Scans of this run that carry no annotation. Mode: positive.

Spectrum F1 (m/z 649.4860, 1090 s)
82.0760 4
139.1155 7
149.1596 4
167.1077 7
279.3298 4
289.2500 11
291.2830 4
305.2834 4
307.2258 33
307.3188 5
308.2241 7
325.2762 100
326.2752 27
335.7906 5

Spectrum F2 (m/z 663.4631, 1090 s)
109.0890 5
151.1677 6
169.1191 13
170.1608 7
253.1908 6
303.2139 7
305.2521 9
307.2546 8
321.2065 21
321.2724 8
322.2090 7
323.2203 5
325.2747 100
326.2723 15
337.2714 7
339.2211 9
547.9772 6
643.4907 5

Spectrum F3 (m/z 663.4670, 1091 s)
95.0843 7
109.1121 5
123.1210 5
147.1103 5
191.1878 5
305.2407 5
307.2263 12
320.2345 6
321.2087 35
322.2115 13
325.2728 100
326.2776 33
339.2386 16
340.2373 5
640.1973 6

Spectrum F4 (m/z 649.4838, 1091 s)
105.0601 2
139.1135 10
163.1521 2
167.1084 6
169.1279 4
215.1826 2
289.2473 3
290.2303 4
293.2567 3
307.2281 34
308.2272 7
308.3503 2
325.2715 100
326.2787 26
326.3875 3
327.2881 3
337.2386 3
631.5803 3

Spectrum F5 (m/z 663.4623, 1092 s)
120.0874 3
121.1022 4
127.1362 4
169.1260 4
289.2988 4
303.2330 3
307.2216 7
307.2695 5
321.2102 18
322.2164 5
323.2905 3
325.2733 100
326.2737 30
326.3372 6
339.2452 4
409.3795 3
421.7657 3
452.9355 3

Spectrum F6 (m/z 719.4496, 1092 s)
273.2140 6
301.2166 18
303.2289 11
319.2257 100
320.2271 17
321.2379 9
322.2533 10
337.2344 58
338.2432 13
339.2545 40
340.2921 8
347.2258 16
355.2535 9
598.0817 7
701.4578 58
702.4630 32
702.5686 20
703.4513 13

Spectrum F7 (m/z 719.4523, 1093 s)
301.2185 24
305.2399 8
315.1960 10
319.2285 100
320.2281 31
320.2809 9
321.2424 14
337.2373 61
338.2449 13
339.2500 37
340.2585 8
347.2198 13
355.2463 9
365.2160 7
701.4595 82
702.4622 38
702.5431 15
703.4518 9

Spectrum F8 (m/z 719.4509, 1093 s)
297.1863 5
301.2177 13
315.1902 9
317.2071 5
319.2244 100
319.3257 6
320.2281 11
321.2430 6
335.2306 6
337.2374 71
338.2497 10
339.2591 21
347.2241 8
355.2515 9
701.4575 72
702.4689 36
703.4578 14
703.5270 8

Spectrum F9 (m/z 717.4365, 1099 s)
299.1939 8
299.2360 8
301.2185 10
303.2336 9
317.2243 21
319.2223 17
320.2134 12
321.2394 11
333.2002 9
335.2230 17
337.2279 13
339.2503 10
347.2429 11
353.2333 100
354.2356 23
681.4045 8
701.4610 13
702.4586 14

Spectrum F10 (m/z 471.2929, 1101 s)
81.0694 18
95.0856 23
107.0846 20
109.1000 27
121.1006 25
123.1161 37
135.1173 16
137.1341 22
153.0908 39
159.1180 20
187.1462 25
189.1622 18
201.1614 22
235.1713 24
285.2220 25
303.2327 100
304.2359 42
321.2454 23

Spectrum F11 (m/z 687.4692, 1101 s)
149.1356 6
163.1036 6
193.1029 7
285.2180 10
287.2424 9
303.2408 6
305.2458 100
306.2500 18
315.1880 7
317.2050 6
319.2314 7
321.2452 11
323.2630 18
335.2204 8
337.2402 10
347.2617 9
685.4608 8
687.4724 31

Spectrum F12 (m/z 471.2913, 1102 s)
81.0691 21
95.0854 22
105.0692 14
107.0860 13
109.1001 23
121.1005 24
123.1172 40
135.1161 15
153.0908 31
187.1487 21
221.1550 13
235.1681 14
267.2135 14
285.2218 28
303.2316 100
304.2350 24
317.2123 12
321.2409 21

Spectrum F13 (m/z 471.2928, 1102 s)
95.0854 18
105.0701 14
107.0859 22
109.1017 22
121.1022 17
123.1168 33
147.1155 14
149.1315 18
153.0901 23
175.1481 12
187.1486 18
201.1624 11
267.2073 15
275.2373 11
285.2231 26
303.2317 100
304.2368 25
321.2406 25

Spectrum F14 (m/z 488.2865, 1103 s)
81.0697 21
107.0851 24
109.1016 24
121.1001 32
123.1170 19
137.1314 37
139.1126 22
153.0898 77
163.0761 26
181.0859 63
289.2186 24
299.1988 37
303.2294 58
317.2080 100
321.2361 36
335.2235 86
336.2222 37
353.2382 23

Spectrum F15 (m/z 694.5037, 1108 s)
127.1200 3
173.1158 3
205.1296 3
303.2347 6
304.2478 3
305.2391 3
321.2441 13
321.3063 3
322.2495 3
325.2724 5
337.2358 4
338.2345 5
339.2532 100
339.4051 3
340.2581 22
341.2563 3
355.2624 4
556.3276 3

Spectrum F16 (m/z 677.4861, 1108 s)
137.1354 5
303.2345 12
304.2399 7
307.2596 6
317.2096 6
319.2257 6
321.2423 28
322.2507 6
323.2585 7
325.2768 33
326.2778 14
337.2420 10
338.2410 7
339.2529 100
340.2542 31
341.2560 6
353.2371 8
659.4812 8

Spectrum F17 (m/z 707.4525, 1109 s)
303.2265 18
319.2249 33
320.2295 14
321.2365 31
321.2927 10
322.2459 16
333.2025 18
337.2361 10
339.2522 100
340.2553 32
351.2187 39
352.2184 14
353.2341 10
369.2249 40
671.4585 11
689.4437 24
689.6485 10
690.4680 10

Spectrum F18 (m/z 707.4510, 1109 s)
199.1281 8
303.2320 21
319.2270 38
320.2315 17
321.2496 30
325.2776 7
333.2046 9
339.2530 100
340.2563 23
351.2137 26
352.2101 14
353.2393 11
369.2260 26
370.2300 8
387.2360 11
671.4377 13
689.4531 36
690.4589 10

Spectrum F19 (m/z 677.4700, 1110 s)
271.2520 9
303.2302 11
305.2463 14
306.2616 10
307.2599 15
317.2227 9
321.2413 19
322.2442 12
323.2586 8
325.2710 71
326.2882 9
335.2218 18
337.2455 16
338.2473 13
339.2530 100
340.2611 32
353.2349 19
659.5065 9

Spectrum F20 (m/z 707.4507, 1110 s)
285.2232 9
303.2302 21
315.1991 10
319.2322 42
321.2388 29
322.2460 10
333.2127 9
335.2219 10
337.2492 9
339.2518 100
340.2517 22
351.2120 32
353.2518 12
354.2409 9
369.2260 36
671.5147 8
689.4623 25
690.4506 16

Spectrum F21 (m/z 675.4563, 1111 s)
109.0988 5
223.1743 5
303.2289 13
305.2500 16
307.2528 8
319.2144 8
321.2401 28
322.2479 6
323.2755 5
325.2735 44
326.2862 5
335.2293 7
337.2390 34
338.2460 11
339.2534 100
340.2532 21
353.2326 12
659.4738 6

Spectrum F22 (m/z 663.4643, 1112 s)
123.1220 10
127.1168 8
139.1124 30
169.1227 8
183.1262 6
184.1259 6
275.2465 6
289.2164 7
303.2313 12
307.2267 100
308.2231 19
309.2305 6
321.2377 16
322.2527 9
323.2636 6
325.2434 22
326.2486 10
339.2537 10

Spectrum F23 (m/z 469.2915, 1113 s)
93.0701 13
95.0862 13
109.0991 20
119.0849 16
123.1176 26
131.0503 100
135.1186 14
149.1352 15
181.1224 13
187.1485 21
189.1655 15
235.1726 13
267.2116 15
275.2458 19
285.2163 27
303.2317 73
304.2297 17
321.2453 22

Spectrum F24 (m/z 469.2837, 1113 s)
83.0847 18
95.0842 23
103.0530 22
109.1025 15
121.1038 13
123.1172 25
131.0503 80
135.1160 14
163.1504 16
187.1473 22
221.1506 21
257.2300 13
267.2089 13
303.2314 100
304.2320 21
321.2467 29
423.3188 14
425.3473 13

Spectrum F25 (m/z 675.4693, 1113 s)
301.2163 20
303.2313 13
305.2416 22
307.2578 15
317.2420 11
319.2321 30
321.2420 51
323.2564 11
325.2739 53
335.2178 13
336.2236 11
337.2355 32
338.2383 11
339.2494 100
340.2502 21
353.2413 16
657.4737 26
659.4781 12

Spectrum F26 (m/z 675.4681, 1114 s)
183.1350 13
207.1324 13
301.2170 13
303.2264 25
317.2149 16
319.2234 40
321.2416 61
322.2571 12
323.2525 22
325.2763 57
335.2151 22
337.2381 42
339.2514 100
340.2541 28
353.2323 12
657.4661 26
659.4785 12
673.4717 12

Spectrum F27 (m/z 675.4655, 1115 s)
213.1613 9
273.2193 8
301.2281 8
303.2298 17
305.2459 20
317.2146 9
319.2294 21
321.2397 53
322.2482 10
325.2722 35
326.2767 8
335.2250 23
337.2361 19
339.2523 100
340.2589 16
353.2288 13
657.4817 14
659.5190 9

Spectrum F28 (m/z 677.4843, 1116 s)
289.2539 11
303.2308 21
305.2438 31
306.2399 12
307.2633 23
319.2235 16
321.2417 30
322.2471 12
325.2749 91
326.2794 16
335.2187 27
337.2382 12
338.2413 13
339.2530 100
340.2567 41
353.2315 17
657.4575 11
659.4679 13

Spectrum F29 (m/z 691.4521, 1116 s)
123.1248 5
179.0986 4
183.1458 5
303.2304 13
319.2274 13
321.2397 27
322.2530 6
325.2690 8
335.2208 13
337.2380 19
337.2839 4
339.2530 100
340.2539 13
351.2086 5
353.2346 28
354.2240 5
355.2572 5
488.3930 4

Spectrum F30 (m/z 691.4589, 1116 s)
123.1153 3
285.2201 3
303.2369 11
317.2168 6
319.2255 4
321.2430 19
322.2377 5
323.2448 4
325.2680 7
335.2230 9
337.2324 10
339.2534 100
340.2599 14
353.2332 22
354.2293 11
355.2417 3
673.4420 4
674.4642 5

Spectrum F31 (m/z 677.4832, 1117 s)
163.1088 6
183.1536 6
302.2145 6
303.2260 15
305.2464 29
306.2443 7
307.2637 10
321.2398 19
323.2547 5
325.2714 65
326.2707 18
335.2166 12
337.2375 7
339.2521 100
340.2548 24
353.2307 15
659.4972 9
675.4871 5

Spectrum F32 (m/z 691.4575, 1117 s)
123.1151 2
165.1286 3
199.0971 3
243.2457 3
303.2259 8
317.2098 4
319.2290 5
321.2463 19
322.2411 5
335.2288 6
337.2349 5
339.2539 100
340.2567 13
351.2165 3
353.2306 30
354.2384 8
655.4769 3
673.4829 4

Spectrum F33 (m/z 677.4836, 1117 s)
289.2377 5
301.2021 6
303.2278 16
305.2487 20
307.2666 8
307.3737 6
319.2245 10
321.2398 31
325.2729 58
326.2800 10
335.2268 9
337.2403 11
339.2513 100
340.2506 28
341.2614 5
353.2257 6
658.4772 6
659.4935 6

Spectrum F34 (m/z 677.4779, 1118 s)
289.2488 4
303.2312 11
305.2469 16
306.2616 4
307.2568 4
317.2138 4
321.2435 19
322.2458 8
325.2750 27
326.2781 8
335.2150 8
337.2252 4
339.2527 100
340.2571 26
341.2629 6
353.2354 4
640.4367 4
657.4691 4

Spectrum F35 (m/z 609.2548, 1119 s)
274.2558 95
372.2300 100
515.4088 89

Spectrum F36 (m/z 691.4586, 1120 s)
285.2366 2
303.2296 9
317.2086 3
319.2276 6
321.2433 16
335.2185 8
336.2183 2
339.2523 100
340.2583 15
351.2126 2
353.2313 36
354.2320 9
673.4655 5

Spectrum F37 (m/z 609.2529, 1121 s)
167.1070 100
303.1455 60
473.2097 73

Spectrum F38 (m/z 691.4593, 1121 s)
285.2197 4
303.2310 8
304.2521 3
305.2465 3
317.2111 4
319.2253 4
321.2417 20
322.2435 3
335.2163 9
337.2354 3
339.2533 100
340.2582 21
341.2581 4
351.2233 4
353.2309 47
354.2353 12
355.2385 2
673.4511 5

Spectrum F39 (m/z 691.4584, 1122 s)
183.1395 3
299.2009 3
303.2309 12
305.2412 4
317.2159 7
319.2232 7
321.2424 14
322.2520 5
335.2204 11
335.2696 3
337.2323 3
339.2509 100
340.2550 20
341.2557 3
351.2172 7
353.2314 50
354.2333 11
673.4778 4

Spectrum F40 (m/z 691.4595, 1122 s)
123.1156 4
163.0736 3
183.1377 4
303.2328 13
305.2490 3
317.2101 4
319.2263 7
321.2424 13
322.2440 3
335.2221 11
336.2280 4
337.2349 3
339.2536 100
340.2572 23
351.2186 7
353.2333 41
354.2350 13
673.4664 5

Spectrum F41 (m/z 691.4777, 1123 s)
121.1008 3
303.2309 11
305.2411 3
317.2104 5
317.2433 4
319.2259 8
321.2436 18
325.2785 4
335.2274 12
337.2382 5
339.2521 100
340.2542 21
341.2614 3
351.2227 9
353.2350 46
354.2366 11
673.4680 3
689.5424 3

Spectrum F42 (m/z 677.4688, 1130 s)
81.0648 5
95.0843 6
302.2123 5
303.2289 12
305.2564 8
319.2243 6
321.2421 25
322.2486 12
323.2594 7
324.3067 5
325.2752 32
325.3358 6
337.2272 7
339.2531 100
340.2602 26
341.2729 7
353.2339 5
641.4489 6

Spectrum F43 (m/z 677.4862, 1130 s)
183.1394 5
207.1333 3
285.2230 4
303.2377 6
304.2372 5
305.2494 6
321.2454 32
322.2417 6
323.2514 4
325.2719 15
326.2698 3
337.2354 3
337.2698 5
339.2524 100
340.2561 32
341.2625 9
351.2648 4
353.2267 5

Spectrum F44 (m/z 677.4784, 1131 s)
109.1001 5
291.2355 4
303.2366 13
305.2495 5
317.2246 4
319.2278 4
321.2440 19
321.2869 14
322.2451 6
323.2812 5
325.2723 17
326.2684 4
337.2368 3
339.2507 100
340.2547 31
341.2832 8
353.2273 5
659.4910 4

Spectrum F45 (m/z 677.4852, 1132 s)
137.1366 4
303.2365 11
304.2368 4
305.2512 7
307.2565 4
319.2420 4
321.2486 23
321.3215 4
322.2417 10
325.2751 16
326.2691 6
337.2391 5
339.2523 100
340.2557 32
341.2664 9
659.4822 6
659.5831 4
675.5616 4

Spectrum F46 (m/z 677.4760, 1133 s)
165.1217 3
301.2118 5
303.2309 9
303.2746 8
307.2676 4
319.2268 11
320.2310 3
321.2412 18
322.2559 4
325.2701 12
337.2402 4
339.2520 100
340.2570 22
341.2581 4
353.2336 4
355.2354 5
501.3644 3
659.5157 6

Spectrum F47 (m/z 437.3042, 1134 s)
81.0697 26
95.0850 30
107.0862 22
109.1012 26
119.0865 16
121.1009 34
123.1167 41
133.1010 17
135.1176 21
137.1306 15
147.1180 18
153.0912 44
173.1316 19
285.2226 26
303.2339 100
304.2318 19
317.2109 14
321.2404 32

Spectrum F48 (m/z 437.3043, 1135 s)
81.0702 17
95.0864 24
99.0802 15
107.0854 27
109.1015 25
121.1012 30
123.1184 29
135.1187 17
149.1331 14
153.0918 39
163.0749 14
163.1479 14
257.2256 14
285.2241 20
303.2320 100
304.2342 25
317.2133 14
321.2434 28

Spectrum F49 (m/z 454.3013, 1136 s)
81.0693 25
95.0836 22
107.0857 38
121.1024 40
123.1173 23
133.1002 26
137.1318 57
139.1157 27
153.0910 100
163.0723 38
181.0875 69
299.1986 33
303.2310 52
317.2121 84
318.2125 20
335.2243 73
353.2342 53
437.3087 21

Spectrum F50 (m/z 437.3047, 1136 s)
81.0694 23
95.0858 27
107.0854 30
109.1018 32
121.1012 31
123.1168 45
133.1016 18
135.1180 15
137.1311 19
147.1137 16
149.1332 20
153.0906 44
159.1165 16
175.1500 14
285.2220 25
303.2323 100
304.2337 21
321.2421 31

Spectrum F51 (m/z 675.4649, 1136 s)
173.1319 5
285.2150 6
301.2155 14
303.2307 18
305.2487 9
319.2272 30
321.2424 25
322.2431 7
323.2619 11
325.2759 14
337.2296 20
339.2520 100
340.2531 27
639.4496 12
643.4996 7
657.4584 15
658.4596 11
659.4919 8

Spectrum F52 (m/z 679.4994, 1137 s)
181.1529 4
199.1328 6
289.2488 6
303.2273 5
307.2622 8
321.2535 4
323.2508 6
325.2722 100
326.2715 25
337.2412 18
338.2618 5
339.2567 32
340.2553 21
341.2543 5
355.2502 5
641.4772 4
643.4975 6
660.4834 4

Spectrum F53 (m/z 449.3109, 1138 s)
83.0852 10
95.0850 24
107.0850 11
109.0986 18
123.1162 33
133.1025 12
145.1023 12
147.1165 12
161.1355 10
175.1526 11
187.1473 10
193.1646 11
257.2318 12
285.2231 14
286.2185 14
303.2324 100
304.2364 21
321.2445 17

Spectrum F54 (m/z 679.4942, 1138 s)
139.1095 6
289.2538 4
305.2435 4
307.2685 6
321.2460 3
323.2559 6
325.2731 100
326.2785 20
327.2972 3
337.2361 19
338.2411 4
339.2548 16
340.2549 8
341.2642 3
355.2460 10
642.5010 3
643.4954 6
661.5063 3

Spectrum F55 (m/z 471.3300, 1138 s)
107.0857 10
135.1187 6
201.1703 18
203.1824 11
205.1639 17
219.1740 14
231.1731 8
235.1756 6
247.1754 7
247.2272 6
301.2209 9
303.2234 8
407.3304 17
408.3331 11
425.3429 100
426.3371 32
453.3492 8
455.4077 6

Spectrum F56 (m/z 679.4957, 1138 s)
139.1122 4
303.2272 3
305.2453 5
307.2660 5
319.2310 2
321.2437 4
323.2651 3
325.2744 100
326.2762 27
327.2834 3
337.2376 13
338.2428 4
339.2485 12
340.2523 5
341.2615 4
355.2499 8
643.4885 8
644.5023 3

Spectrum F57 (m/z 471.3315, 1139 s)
119.1093 7
133.1000 9
135.1201 12
163.1433 6
187.1470 6
201.1629 16
203.1741 8
205.1569 26
219.1779 10
247.1698 12
303.2285 17
315.2277 7
355.2531 9
407.3287 21
425.3369 100
426.3500 25
427.3487 7
453.3461 15

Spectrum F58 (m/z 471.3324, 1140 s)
135.1142 13
189.1637 10
201.1595 19
205.1601 31
207.1705 7
219.1804 8
233.1511 28
247.1682 7
301.2325 12
303.2252 7
318.2140 7
339.2935 8
407.3289 18
408.3271 8
425.3421 100
426.3489 25
427.3594 13
471.3323 14

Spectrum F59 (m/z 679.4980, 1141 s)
139.1123 3
199.1306 4
305.2490 8
307.2618 4
321.2384 4
323.2610 7
325.2729 100
326.2767 20
327.2747 3
337.2368 16
338.2451 3
339.2579 9
340.2525 5
341.2716 4
355.2482 10
643.4886 10
644.5020 6
661.4924 4

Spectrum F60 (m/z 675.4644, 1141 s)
123.1151 10
301.2151 45
302.2200 11
303.2309 42
305.2433 15
319.2264 39
321.2421 100
322.2451 25
323.2541 13
325.2733 24
337.2390 12
339.2527 78
340.2587 15
341.2608 11
643.4877 16
657.4683 22
658.4662 11
659.4948 16

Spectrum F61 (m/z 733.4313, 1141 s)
155.1064 18
199.1400 14
213.1138 13
269.1906 7
287.1945 14
289.2144 9
297.1766 12
303.1991 7
315.1940 51
316.1955 9
329.2025 12
333.2121 25
347.2203 100
348.2265 20
351.2136 24
365.2315 33
369.2275 96
370.2252 20

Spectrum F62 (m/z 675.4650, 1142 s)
123.1165 6
301.2178 49
302.2217 10
303.2313 40
304.2374 8
305.2513 11
319.2280 43
320.2267 13
321.2415 100
322.2466 21
323.2543 6
325.2738 21
337.2393 12
339.2522 59
641.4736 6
643.4957 10
657.4764 11
659.4849 13

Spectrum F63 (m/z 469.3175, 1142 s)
119.0848 6
133.1001 4
135.1084 6
173.1368 4
175.1471 4
177.1615 4
187.1513 7
189.1627 10
205.1604 9
207.1744 29
219.1783 4
233.1543 100
234.1564 14
235.1636 6
405.3192 4
423.3227 16
424.3392 5
425.3388 10

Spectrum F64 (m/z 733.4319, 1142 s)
155.1073 11
167.1036 6
199.1330 15
213.1180 5
287.1959 15
289.2139 11
297.1864 11
315.1952 38
316.1940 10
333.2084 23
347.2224 69
348.2191 15
351.2234 21
352.2060 6
365.2339 29
366.2411 6
369.2285 100
370.2316 18

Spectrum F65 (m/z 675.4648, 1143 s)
273.2226 9
291.2307 8
301.2180 53
302.2210 9
303.2329 45
304.2341 11
319.2278 46
320.2339 9
321.2417 100
322.2455 21
323.2549 9
325.2780 15
337.2364 8
339.2525 53
340.2546 11
643.4944 8
657.4719 17
659.4816 12

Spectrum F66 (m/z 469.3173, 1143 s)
105.0685 4
119.0851 4
135.1158 3
163.1514 4
175.1495 6
177.1633 5
187.1483 8
189.1623 9
205.1570 9
207.1743 31
208.1776 3
233.1544 100
234.1572 19
235.1643 8
405.3322 3
423.3285 10
424.3241 6
425.3363 4

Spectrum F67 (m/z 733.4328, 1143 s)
155.1081 8
195.1002 6
199.1336 9
213.1118 15
289.2163 10
297.1861 11
303.1949 5
315.1949 42
316.1954 11
333.2048 29
334.2110 6
347.2198 78
348.2241 19
351.2126 30
365.2295 42
366.2323 8
369.2275 100
370.2320 23

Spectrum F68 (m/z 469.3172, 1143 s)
119.0835 4
121.1021 3
175.1498 8
177.1624 5
187.1498 5
189.1634 7
205.1598 9
207.1732 29
217.1587 2
219.1791 3
231.1728 3
233.1535 100
234.1575 14
235.1719 5
423.3251 12
424.3354 3
424.3982 2
451.3202 2

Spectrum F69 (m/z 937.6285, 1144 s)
205.1497 7
207.1797 8
233.1529 64
234.1578 10
235.1710 4
249.2044 4
251.1894 6
263.1627 5
405.3187 6
423.3247 67
424.3297 17
425.3236 5
451.3219 31
452.3136 12
469.3312 100
470.3321 42
471.3416 9
471.4092 6

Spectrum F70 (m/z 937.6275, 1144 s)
189.1608 2
205.1567 2
233.1544 50
234.1529 9
235.1763 3
249.1749 2
251.1627 2
405.3126 5
423.3263 43
424.3300 14
425.3073 2
425.3540 2
451.3226 34
452.3261 10
469.3317 100
470.3346 25
471.3408 5
472.3371 3

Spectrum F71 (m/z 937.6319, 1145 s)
189.1580 3
205.1613 3
207.1793 2
219.1695 2
233.1520 45
234.1587 4
235.1666 3
251.1572 3
405.3171 3
407.3245 2
423.3271 51
424.3293 11
425.3315 3
451.3163 29
452.3286 8
469.3285 100
470.3347 29
471.3419 5

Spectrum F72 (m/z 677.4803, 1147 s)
139.1145 4
285.2206 3
301.2181 18
302.2203 6
303.2334 19
304.2343 6
307.2555 3
319.2273 8
320.2257 4
321.2414 36
322.2449 12
325.2730 34
326.2755 6
337.2349 8
339.2540 100
340.2576 19
341.2650 3
355.2473 3

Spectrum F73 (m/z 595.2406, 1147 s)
321.1526 100
325.2618 75
503.9101 77
535.2098 97
543.9038 78

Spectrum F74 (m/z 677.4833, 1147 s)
139.1172 3
255.2117 2
283.2056 3
301.2158 12
302.2222 4
303.2342 16
304.2354 5
319.2253 7
320.2281 6
321.2431 30
322.2443 8
323.2518 2
325.2737 25
326.2755 3
337.2384 7
339.2525 100
340.2554 22
341.2565 3

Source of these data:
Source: Eremophila gilesii
Instrument: micrOTOF-Q II
Phylogenetic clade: h12
Material: leaf extract
Setting: eremean
Dataset: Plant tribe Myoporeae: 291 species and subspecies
